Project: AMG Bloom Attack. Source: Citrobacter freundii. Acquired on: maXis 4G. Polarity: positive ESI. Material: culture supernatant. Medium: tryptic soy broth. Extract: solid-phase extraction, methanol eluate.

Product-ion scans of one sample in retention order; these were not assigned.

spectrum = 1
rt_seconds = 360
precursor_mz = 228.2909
82.0901	0.16
84.0999	0.36
100.1386	0.20
105.9621	0.23
130.0947	0.20
137.1399	0.16
149.1053	0.28
181.1452	1.00
199.2282	0.33
211.1599	0.37

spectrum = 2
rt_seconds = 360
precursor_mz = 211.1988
86.1180	0.32
98.0873	0.03
114.1208	0.03
138.1648	0.07
153.1032	0.02
154.1143	0.08
167.1720	0.02
183.1952	0.05
196.0500	0.02
211.1982	1.00

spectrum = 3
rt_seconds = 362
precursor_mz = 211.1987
86.1175	0.16
96.1002	0.02
98.0838	0.03
110.0797	0.02
114.1229	0.02
138.1634	0.02
155.1947	0.03
183.1941	0.11
187.1228	0.02
211.1986	1.00

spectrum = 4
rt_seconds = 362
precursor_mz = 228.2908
84.1004	0.04
86.1163	0.04
97.1248	0.02
142.0041	0.02
153.1036	0.02
164.0082	0.02
181.1440	0.17
182.0247	0.02
211.1551	0.05
228.2895	1.00

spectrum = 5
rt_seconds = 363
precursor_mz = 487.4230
229.2187	0.13
260.0703	0.07
263.1152	0.41
319.1945	0.58
375.2681	1.00
376.2741	0.28
393.2843	0.08
431.3508	0.52
432.3407	0.08
487.4219	0.22

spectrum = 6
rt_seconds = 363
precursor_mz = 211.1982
86.1174	0.15
98.0850	0.07
114.1200	0.03
126.1053	0.02
138.1634	0.03
154.1114	0.07
155.1177	0.02
155.1946	0.02
194.1562	0.02
211.1985	1.00

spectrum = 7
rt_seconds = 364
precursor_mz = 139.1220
85.0855	0.05
96.0790	0.08
109.0981	0.10
115.9930	0.04
117.9631	0.04
121.1068	0.16
122.1095	0.11
128.0409	0.07
136.0390	0.05
139.1214	1.00

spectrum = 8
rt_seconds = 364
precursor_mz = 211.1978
86.1177	0.19
98.0841	0.03
112.0581	0.03
114.1211	0.04
124.1522	0.03
138.1612	0.05
154.1109	0.04
183.1967	0.05
185.2167	0.03
211.1980	1.00

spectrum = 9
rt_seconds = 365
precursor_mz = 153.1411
108.0910	0.08
109.0299	0.11
109.1069	0.06
123.1211	0.13
125.1287	0.05
134.0876	0.07
135.1249	0.26
139.0973	0.11
153.1413	1.00

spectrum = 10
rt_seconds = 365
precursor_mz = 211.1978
86.1172	0.15
98.0836	0.09
113.1018	0.03
114.1199	0.08
138.0958	0.02
154.1113	0.03
183.1961	0.06
184.1942	0.03
194.1644	0.04
211.1973	1.00

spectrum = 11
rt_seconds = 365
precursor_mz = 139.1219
97.1001	0.08
100.0573	0.04
109.1060	0.12
121.1114	0.09
139.1195	1.00

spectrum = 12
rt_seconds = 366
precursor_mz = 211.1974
86.1171	0.15
98.0822	0.04
99.1153	0.02
127.1073	0.02
138.1671	0.02
139.1642	0.02
154.1127	0.03
160.0280	0.02
183.1923	0.04
211.1974	1.00

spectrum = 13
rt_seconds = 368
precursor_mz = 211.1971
86.1180	0.24
98.0841	0.12
114.1194	0.07
138.1627	0.05
139.1665	0.03
154.0896	0.03
155.1960	0.03
156.1334	0.03
183.1948	0.06
211.1957	1.00

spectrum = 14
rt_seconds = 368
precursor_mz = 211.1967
86.1180	0.12
98.0843	0.07
110.1010	0.04
114.1179	0.04
138.0534	0.02
138.1629	0.02
154.1078	0.03
166.1638	0.02
183.1973	0.11
211.1960	1.00

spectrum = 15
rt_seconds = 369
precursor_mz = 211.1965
86.1172	0.22
98.0826	0.05
115.0802	0.02
138.1655	0.01
153.0953	0.01
154.1123	0.02
167.1916	0.02
183.1965	0.03
195.1460	0.02
211.1968	1.00

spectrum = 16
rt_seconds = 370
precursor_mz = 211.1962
85.0601	0.02
86.1173	0.17
110.0744	0.02
114.1146	0.04
126.0991	0.02
154.1124	0.05
155.1882	0.04
183.1899	0.03
194.1616	0.03
211.1970	1.00

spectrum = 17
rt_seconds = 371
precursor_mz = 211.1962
86.1173	0.13
98.0816	0.05
114.1187	0.07
138.1612	0.02
154.1135	0.03
156.1865	0.02
166.1608	0.03
183.1906	0.04
188.1132	0.02
211.1959	1.00

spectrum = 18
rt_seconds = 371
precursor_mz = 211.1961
84.1024	0.02
86.1161	0.13
98.0814	0.02
114.1194	0.05
138.1614	0.03
140.1763	0.02
154.1113	0.06
155.1914	0.05
183.1935	0.10
211.1948	1.00

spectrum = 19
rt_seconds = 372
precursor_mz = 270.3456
146.0897	0.37
151.0749	0.37
165.1755	0.40
169.1440	0.35
182.1129	0.44
183.1969	0.37
203.9439	0.44
211.1920	1.00
253.2787	0.37
267.9637	0.42

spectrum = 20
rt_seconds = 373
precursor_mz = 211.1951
86.1158	0.13
87.1181	0.02
98.0845	0.08
114.1155	0.03
139.1588	0.02
154.1111	0.03
155.1895	0.02
171.1611	0.02
183.1935	0.10
211.1958	1.00

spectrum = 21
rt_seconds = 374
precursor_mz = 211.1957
86.1157	0.18
98.0854	0.04
114.1161	0.03
127.1131	0.02
139.1650	0.02
154.1116	0.07
155.1927	0.02
183.1940	0.04
185.2075	0.02
211.1958	1.00

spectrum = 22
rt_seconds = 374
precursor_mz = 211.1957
86.1149	0.15
98.0825	0.07
114.1196	0.05
138.1568	0.06
154.1083	0.05
155.1889	0.04
167.1875	0.02
170.1056	0.02
183.1926	0.10
211.1946	1.00

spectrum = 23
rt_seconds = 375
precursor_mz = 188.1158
115.0830	0.10
118.0936	0.55
142.0999	0.10
143.1044	0.17
144.1147	0.40
145.1200	0.08
146.0945	1.00
147.0984	0.07
170.1005	0.08
188.1166	0.83

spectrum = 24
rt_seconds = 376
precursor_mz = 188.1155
115.0793	0.11
118.0915	0.34
142.0996	0.06
143.1072	0.19
144.1173	0.17
145.1192	0.07
146.0939	0.77
147.1004	0.12
170.1046	0.13
188.1161	1.00

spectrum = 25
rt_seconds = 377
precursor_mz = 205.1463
118.0918	0.14
132.1127	0.05
144.1145	0.12
146.0944	0.23
159.1281	0.09
170.1021	0.06
188.1153	1.00
189.1195	0.12

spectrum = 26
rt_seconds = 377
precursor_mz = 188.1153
81.0524	0.04
115.0801	0.11
118.0931	0.33
119.0909	0.04
142.1006	0.08
143.1075	0.24
144.1140	0.27
146.0958	0.84
170.0992	0.12
188.1137	1.00

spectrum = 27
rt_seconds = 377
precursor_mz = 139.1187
80.0649	0.05
95.0726	0.02
106.0745	0.04
107.0873	0.04
108.0921	0.07
109.1002	0.17
110.1139	0.04
121.1036	0.37
122.0881	0.04
139.1195	1.00

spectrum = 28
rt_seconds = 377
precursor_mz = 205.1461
118.0922	0.09
130.0952	0.04
144.1139	0.08
146.0950	0.20
159.1302	0.07
170.1001	0.05
188.1153	1.00
189.1226	0.14
205.1472	0.06

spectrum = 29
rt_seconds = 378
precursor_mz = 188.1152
84.1003	0.09
118.0925	0.23
119.0955	0.08
142.0983	0.19
143.1022	0.28
144.1108	0.22
146.0722	0.07
146.0944	1.00
170.0944	0.07
188.1147	0.67

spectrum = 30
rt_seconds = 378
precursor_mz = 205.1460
118.0915	0.14
132.1110	0.12
143.1050	0.14
144.1125	0.18
146.0933	0.40
147.0958	0.08
170.0990	0.08
188.1163	1.00
189.1166	0.19
205.1455	0.06

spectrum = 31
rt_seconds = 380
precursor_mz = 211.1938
86.1157	0.12
98.0806	0.05
112.0553	0.01
114.1180	0.03
115.1187	0.01
138.1584	0.02
139.1632	0.02
154.1084	0.02
183.1890	0.07
211.1936	1.00

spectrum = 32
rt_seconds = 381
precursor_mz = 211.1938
86.1160	0.16
98.0937	0.03
114.1144	0.02
124.1034	0.04
138.1618	0.07
153.1056	0.03
154.1075	0.07
155.1834	0.02
183.1967	0.05
211.1937	1.00

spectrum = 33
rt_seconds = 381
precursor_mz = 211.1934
86.1154	0.25
98.0820	0.13
114.1186	0.03
128.1204	0.03
138.1611	0.04
153.1021	0.03
154.1089	0.05
191.1533	0.03
194.1680	0.04
211.1937	1.00

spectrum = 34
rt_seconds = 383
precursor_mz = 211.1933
86.1152	0.32
87.1201	0.02
93.0907	0.02
96.0656	0.02
98.0819	0.10
114.1183	0.03
154.1093	0.07
155.1918	0.02
183.1926	0.12
211.1931	1.00

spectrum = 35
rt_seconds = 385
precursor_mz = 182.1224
81.0843	0.06
110.0996	0.07
117.9715	0.06
122.1138	0.08
140.0964	0.06
140.1144	0.06
155.1529	0.15
164.1099	0.06
165.1405	0.10
182.1233	1.00

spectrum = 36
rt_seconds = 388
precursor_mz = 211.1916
86.1148	0.14
87.1202	0.02
98.0816	0.11
100.0964	0.02
140.1736	0.02
154.1067	0.02
155.1904	0.03
166.1583	0.02
183.1886	0.05
211.1928	1.00

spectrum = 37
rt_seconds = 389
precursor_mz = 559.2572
223.1111	0.06
224.1203	0.04
225.0936	0.07
226.1030	0.05
299.1334	0.04
301.1233	0.04
356.1489	0.05
357.1527	0.11
373.1884	0.04
559.2621	1.00

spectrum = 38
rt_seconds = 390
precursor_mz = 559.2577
223.1143	0.03
225.0941	0.05
227.0912	0.02
299.1310	0.03
301.1238	0.02
357.1501	0.05
371.1902	0.02
372.1886	0.03
373.1867	0.04
559.2566	1.00

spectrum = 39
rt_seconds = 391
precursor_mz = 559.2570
91.0768	0.07
166.1515	0.08
209.0746	0.06
268.1656	0.06
360.2705	0.07
373.1706	0.08
471.3770	0.07
486.4149	0.06
545.4456	0.07
559.2574	1.00

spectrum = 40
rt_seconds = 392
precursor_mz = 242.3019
85.0566	0.05
120.1072	0.30
149.9996	0.07
154.1011	0.12
172.1511	0.10
180.0165	0.06
189.1942	0.09
226.2314	0.14
233.1674	0.06
242.3013	1.00

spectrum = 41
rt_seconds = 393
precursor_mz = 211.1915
86.1149	0.12
98.0786	0.07
107.1109	0.02
127.1073	0.02
138.1568	0.05
154.1069	0.08
155.1126	0.04
183.1903	0.02
192.1252	0.02
211.1907	1.00

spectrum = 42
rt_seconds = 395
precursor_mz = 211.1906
86.1164	0.11
98.0789	0.04
99.0837	0.02
114.0771	0.02
114.1170	0.02
140.1760	0.02
154.1065	0.03
166.1617	0.02
183.1866	0.04
211.1908	1.00

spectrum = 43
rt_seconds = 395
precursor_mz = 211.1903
86.1151	0.17
98.0801	0.06
114.1120	0.03
131.0132	0.03
135.1341	0.03
138.1579	0.04
154.1135	0.04
155.1145	0.02
183.1822	0.07
211.1911	1.00

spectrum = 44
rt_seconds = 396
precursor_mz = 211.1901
86.1153	0.11
98.0846	0.05
114.1179	0.03
135.9975	0.03
138.1584	0.05
153.1030	0.04
154.1072	0.03
183.1911	0.10
184.1920	0.04
211.1905	1.00

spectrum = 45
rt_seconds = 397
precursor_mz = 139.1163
79.0378	0.09
96.9594	0.12
110.1065	0.06
113.1326	0.06
121.1051	0.09
122.1045	0.04
124.0904	0.11
139.1162	1.00

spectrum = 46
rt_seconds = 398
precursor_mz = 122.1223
98.0273	0.11
103.0709	0.05
105.0916	1.00
106.0958	0.12

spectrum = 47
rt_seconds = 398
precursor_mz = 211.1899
86.1140	0.24
98.0807	0.03
114.1169	0.06
138.1583	0.04
153.1346	0.03
154.1077	0.03
166.1580	0.03
183.2003	0.07
194.1607	0.06
211.1887	1.00

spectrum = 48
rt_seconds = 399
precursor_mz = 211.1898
86.1153	0.15
87.1227	0.03
98.0810	0.09
99.0825	0.04
114.1143	0.05
138.1544	0.03
154.1075	0.09
166.1536	0.03
183.1917	0.04
211.1913	1.00

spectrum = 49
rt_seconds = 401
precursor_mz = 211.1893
86.1143	0.11
98.0789	0.07
114.1150	0.06
138.1547	0.04
148.1456	0.03
153.1016	0.03
154.0997	0.03
155.1867	0.06
183.1911	0.07
211.1884	1.00

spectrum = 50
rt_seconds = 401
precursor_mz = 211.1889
86.1138	0.17
98.0798	0.08
114.1138	0.03
127.1177	0.02
138.1584	0.07
154.1071	0.07
155.1867	0.03
183.1884	0.12
185.2026	0.03
211.1896	1.00

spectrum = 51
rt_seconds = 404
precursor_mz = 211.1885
86.1128	0.14
98.0790	0.07
114.1075	0.07
127.1023	0.02
138.1564	0.09
153.0932	0.03
154.1054	0.08
155.1076	0.02
183.1855	0.12
211.1889	1.00

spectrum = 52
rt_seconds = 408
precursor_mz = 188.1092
115.0734	0.04
116.0800	0.06
117.0786	0.12
118.0885	0.65
142.0921	0.13
143.1031	0.31
144.1083	0.21
146.0900	1.00
170.0948	0.09
188.1088	0.96

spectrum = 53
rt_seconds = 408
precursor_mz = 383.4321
81.0863	0.10
84.0568	0.10
104.0638	0.12
109.1227	1.00
120.1063	0.10
195.0264	0.09
259.1758	0.11
272.2142	0.15
318.1202	0.14
378.9490	0.14

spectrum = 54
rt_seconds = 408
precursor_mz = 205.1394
118.0881	0.12
132.1065	0.04
143.1008	0.05
144.1106	0.09
146.0901	0.27
159.1249	0.06
188.1090	1.00
189.1121	0.12
205.1392	0.05

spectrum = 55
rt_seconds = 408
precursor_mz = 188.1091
115.0775	0.11
118.0891	0.51
119.0906	0.13
142.0961	0.11
143.1005	0.13
144.1106	0.25
146.0903	0.85
147.0953	0.19
170.0954	0.11
188.1103	1.00

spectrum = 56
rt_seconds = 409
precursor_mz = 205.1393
118.0879	0.11
132.1069	0.07
144.1081	0.05
146.0896	0.22
159.1241	0.08
188.1086	1.00
189.1127	0.13

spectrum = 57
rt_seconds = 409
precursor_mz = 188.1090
115.0757	0.19
118.0873	0.52
119.0917	0.08
142.0926	0.11
143.1011	0.32
144.1087	0.33
146.0894	0.93
147.0912	0.14
170.0945	0.14
188.1097	1.00

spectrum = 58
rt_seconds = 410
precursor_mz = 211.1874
86.1126	0.15
98.0797	0.12
114.1164	0.04
138.1550	0.03
139.1522	0.02
153.0976	0.02
154.1065	0.04
183.1865	0.05
185.2013	0.02
211.1879	1.00

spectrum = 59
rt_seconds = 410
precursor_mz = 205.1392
115.0772	0.04
118.0878	0.11
132.1057	0.04
143.1036	0.05
144.1100	0.09
146.0881	0.25
159.1239	0.07
188.1094	1.00
189.1114	0.08
205.1420	0.05

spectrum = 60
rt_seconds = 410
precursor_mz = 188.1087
115.0814	0.13
118.0872	0.43
118.9891	0.07
141.0866	0.05
142.0913	0.10
143.0934	0.08
144.1087	0.25
146.0896	0.46
170.0961	0.08
188.1091	1.00
